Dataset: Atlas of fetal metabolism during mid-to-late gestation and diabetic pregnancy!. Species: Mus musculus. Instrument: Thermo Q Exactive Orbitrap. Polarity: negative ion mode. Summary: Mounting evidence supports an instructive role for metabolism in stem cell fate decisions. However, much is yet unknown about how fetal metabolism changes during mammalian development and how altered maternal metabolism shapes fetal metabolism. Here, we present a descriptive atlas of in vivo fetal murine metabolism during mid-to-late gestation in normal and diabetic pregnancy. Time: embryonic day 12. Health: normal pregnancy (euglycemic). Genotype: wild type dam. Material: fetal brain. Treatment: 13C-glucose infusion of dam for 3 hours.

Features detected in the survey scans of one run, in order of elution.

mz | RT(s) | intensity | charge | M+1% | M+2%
398.8220 | 890 | 7.6e4 | - | - | -
209.8915 | 890 | 2.4e4 | - | - | -
303.2312 | 890 | 1.2e4 | - | - | -
438.8015 | 890 | 9.5e3 | - | - | -
209.0890 | 890 | 9.4e3 | - | - | -
182.9788 | 893 | 2.8e4 | - | - | -
420.8040 | 893 | 1.5e4 | - | - | -
182.9257 | 893 | 1.3e4 | - | - | -
132.9825 | 897 | 1.9e4 | - | - | -
182.9909 | 904 | 6.5e4 | - | - | -
182.9460 | 904 | 2.6e4 | - | - | -
313.9292 | 904 | 1.2e4 | - | - | -
94.9819 | 904 | 1.0e4 | - | - | -
182.8951 | 907 | 3.5e4 | - | - | -
123.9447 | 907 | 2.5e4 | - | - | -
184.9523 | 907 | 1.8e4 | - | - | -
280.9035 | 911 | 1.9e4 | - | - | -
330.9115 | 911 | 1.1e4 | - | - | -
155.0696 | 911 | 9.5e3 | - | - | -
416.8310 | 914 | 1.3e4 | - | - | -
140.9638 | 918 | 9.8e4 | - | - | -
175.9313 | 918 | 1.1e4 | - | - | -
150.9363 | 921 | 1.1e4 | - | - | -
142.9613 | 925 | 1.6e4 | - | - | -
430.8709 | 928 | 1.5e4 | - | - | -
182.9962 | 932 | 1.7e4 | - | - | -
158.9742 | 935 | 2.1e4 | - | - | -
182.9298 | 938 | 3.7e4 | - | - | -
79.9553 | 942 | 1.3e4 | - | - | -
234.9246 | 942 | 1.0e4 | - | - | -
182.9909 | 945 | 7.3e4 | - | - | -
372.8741 | 945 | 2.0e4 | - | - | -
408.8986 | 945 | 1.5e4 | - | - | -
354.9020 | 945 | 1.2e4 | - | - | -
356.8650 | 945 | 1.2e4 | - | - | -
156.9470 | 945 | 1.1e4 | - | - | -
75.9929 | 945 | 9.8e3 | - | - | -
206.0451 | 949 | 7.9e4 | - | - | -
407.8995 | 949 | 2.8e4 | - | - | -
268.0697 | 949 | 2.4e4 | - | - | -
182.9266 | 949 | 1.8e4 | - | - | -
167.0520 | 949 | 9.4e3 | - | - | -
311.1671 | 952 | 3.1e4 | - | - | -
325.1824 | 952 | 2.3e4 | - | - | -
372.9126 | 952 | 1.2e4 | - | - | -
498.8247 | 952 | 1.1e4 | - | - | -
182.9355 | 956 | 8.7e4 | - | - | -
182.9556 | 956 | 7.0e4 | - | - | -
184.9511 | 956 | 2.3e4 | - | - | -
94.9689 | 956 | 1.7e4 | - | - | -
172.9155 | 956 | 1.3e4 | - | - | -
290.0154 | 956 | 1.2e4 | - | - | -
406.9000 | 959 | 1.3e5 | - | - | -
332.8945 | 959 | 4.5e4 | - | - | -
388.8896 | 959 | 1.4e4 | - | - | -
182.9868 | 963 | 6.5e4 | - | - | -
184.9849 | 963 | 2.3e4 | - | - | -
173.9683 | 963 | 1.3e4 | - | - | -
183.0281 | 966 | 4.5e4 | - | - | -
288.0687 | 966 | 1.4e4 | - | - | -
312.9087 | 966 | 1.4e4 | - | - | -
256.8890 | 966 | 1.1e4 | - | - | -
272.9153 | 966 | 1.1e4 | - | - | -
95.0034 | 966 | 9.8e3 | - | - | -
182.9911 | 970 | 8.5e4 | - | - | -
250.0352 | 970 | 6.8e4 | - | - | -
297.1513 | 970 | 1.4e4 | - | - | -
305.9925 | 970 | 1.4e4 | - | - | -
184.9362 | 970 | 1.3e4 | - | - | -
256.9144 | 970 | 1.3e4 | - | - | -
172.9749 | 970 | 1.2e4 | - | - | -
329.9226 | 973 | 3.2e4 | - | - | -
184.9326 | 973 | 2.7e4 | - | - | -
166.0292 | 973 | 1.1e4 | - | - | -
210.9246 | 973 | 1.1e4 | - | - | -
392.8612 | 976 | 3.6e4 | - | - | -
214.9321 | 976 | 1.2e4 | - | - | -
414.8428 | 980 | 3.0e4 | - | - | -
235.9520 | 983 | 6.4e4 | - | - | -
251.9457 | 983 | 3.0e4 | - | - | -
330.9201 | 983 | 2.1e4 | - | - | -
292.9147 | 983 | 2.0e4 | - | - | -
152.9817 | 983 | 1.8e4 | - | - | -
232.9354 | 983 | 1.4e4 | - | - | -
330.8578 | 983 | 1.2e4 | - | - | -
156.9533 | 983 | 1.2e4 | - | - | -
370.8503 | 983 | 1.1e4 | - | - | -
168.9469 | 983 | 9.3e3 | - | - | -
328.9232 | 987 | 2.0e5 | - | - | -
252.9425 | 987 | 2.4e4 | - | - | -
234.9310 | 987 | 1.5e4 | - | - | -
348.8592 | 987 | 1.1e4 | - | - | -
492.8584 | 987 | 9.6e3 | - | - | -
148.9601 | 990 | 1.9e4 | - | - | -
436.8240 | 990 | 1.4e4 | - | - | -
255.9172 | 994 | 1.6e4 | - | - | -
270.8915 | 994 | 1.3e4 | - | - | -
394.8573 | 994 | 1.3e4 | - | - | -
350.8924 | 994 | 1.1e4 | - | - | -
314.8842 | 997 | 1.0e5 | - | - | -
